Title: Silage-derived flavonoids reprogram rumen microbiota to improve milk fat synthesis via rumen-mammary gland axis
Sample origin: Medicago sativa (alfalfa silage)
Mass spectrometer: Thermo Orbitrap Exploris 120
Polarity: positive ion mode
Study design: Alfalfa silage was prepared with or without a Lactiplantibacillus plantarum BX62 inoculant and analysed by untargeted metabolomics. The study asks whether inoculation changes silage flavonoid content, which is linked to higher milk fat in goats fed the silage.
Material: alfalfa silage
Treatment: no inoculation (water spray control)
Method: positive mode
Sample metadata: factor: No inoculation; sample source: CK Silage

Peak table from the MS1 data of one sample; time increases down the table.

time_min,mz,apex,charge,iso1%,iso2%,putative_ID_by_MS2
5.36,661.3385,2.7e7,1,43,-,
5.37,419.3730,1.4e7,1,28,-,
5.38,649.3384,5.4e7,1,44,10,
5.38,596.1833,4.4e7,1,37,47,
5.38,595.1764,3.3e7,-,-,-,
5.38,377.3049,1.1e7,1,22,-,C24H41O3+
5.38,429.3731,1.1e7,1,35,-,
5.40,563.3010,1.7e9,1,39,8,
5.40,336.3259,2.8e7,1,23,-,C22H41NO [M+H]+
5.42,356.3158,1.2e7,1,22,-,C21H41NO3 [M+H]+
5.43,96.8424,1.3e7,-,-,-,
5.43,568.4266,7.2e7,1,42,9,
5.43,551.4242,7.0e7,1,40,8,
5.43,675.3539,4.4e7,1,45,11,
5.43,550.4164,1.8e7,-,-,-,
5.43,567.4195,1.8e7,-,-,-,
5.45,663.3538,8.3e7,1,44,11,
5.45,96.8424,1.7e7,-,-,-,
5.45,370.3314,2.5e7,1,25,4,C22H44NO3+
5.45,96.9539,1.4e7,-,-,-,
5.46,84.0806,7.0e7,-,-,-,C5H10N+
5.49,96.9537,2.8e7,-,-,-,
5.49,577.3172,1.8e7,1,42,10,
5.50,639.3329,3.4e7,1,44,12,
5.51,873.5772,2.7e8,-,-,-,
5.51,96.8424,5.9e7,-,-,-,
5.53,677.3698,2.1e7,1,42,9,
5.57,593.2756,4.9e7,1,43,9,
5.60,871.5721,1.4e9,1,61,-,
5.60,874.5808,6.2e7,-,-,-,
5.60,97.0652,1.2e7,-,-,-,
5.60,675.6760,3.8e7,1,45,13,C44H87N2O2+
5.61,338.3415,4.4e8,1,24,3,C22H44NO+
5.61,96.8424,6.0e7,-,-,-,
5.61,96.9538,3.4e7,-,-,-,
5.64,536.4374,2.5e7,1,42,11,
5.66,84.0806,5.6e7,-,-,-,
5.66,617.3487,2.7e7,1,46,10,
5.68,605.3486,2.9e7,1,41,9,
5.68,429.3727,2.1e7,1,37,8,C29H49O2+
5.69,84.0806,6.2e7,-,-,-,
5.71,84.0806,6.6e7,-,-,-,
5.73,593.2760,4.0e7,1,40,9,
5.74,611.3650,7.9e7,1,43,10,
5.75,102.0912,1.2e7,-,-,-,C5H12NO+
5.76,84.0806,6.4e7,-,-,-,
5.79,575.5035,3.1e7,1,41,-,C37H67O4+
5.79,687.4958,2.9e7,1,43,16,C38H72O8P+
5.79,711.4959,1.9e7,1,43,30,
5.79,433.3677,1.2e7,1,30,5,C28H49O3+
5.79,573.4880,1.2e7,1,38,-,
5.79,685.4809,1.2e7,1,41,-,
5.86,732.5537,1.8e7,1,41,18,
5.86,102.1276,1.5e7,1,8,-,C6H16N+
5.86,730.5383,1.1e7,1,41,-,
5.87,128.1433,1.1e7,1,8,-,C8H18N+
5.87,282.2791,3.2e7,1,19,2,
5.87,535.2706,2.7e7,1,35,7,
5.88,84.0806,8.5e7,-,-,-,C5H10N+
5.88,102.0912,2.1e7,1,5,-,C5H12NO+
5.88,88.1119,1.5e7,-,-,-,C5H14N+
5.90,593.2759,8.9e7,1,40,9,
5.91,316.2847,1.2e7,1,20,-,
5.93,84.0807,6.0e7,-,-,-,C5H10N+
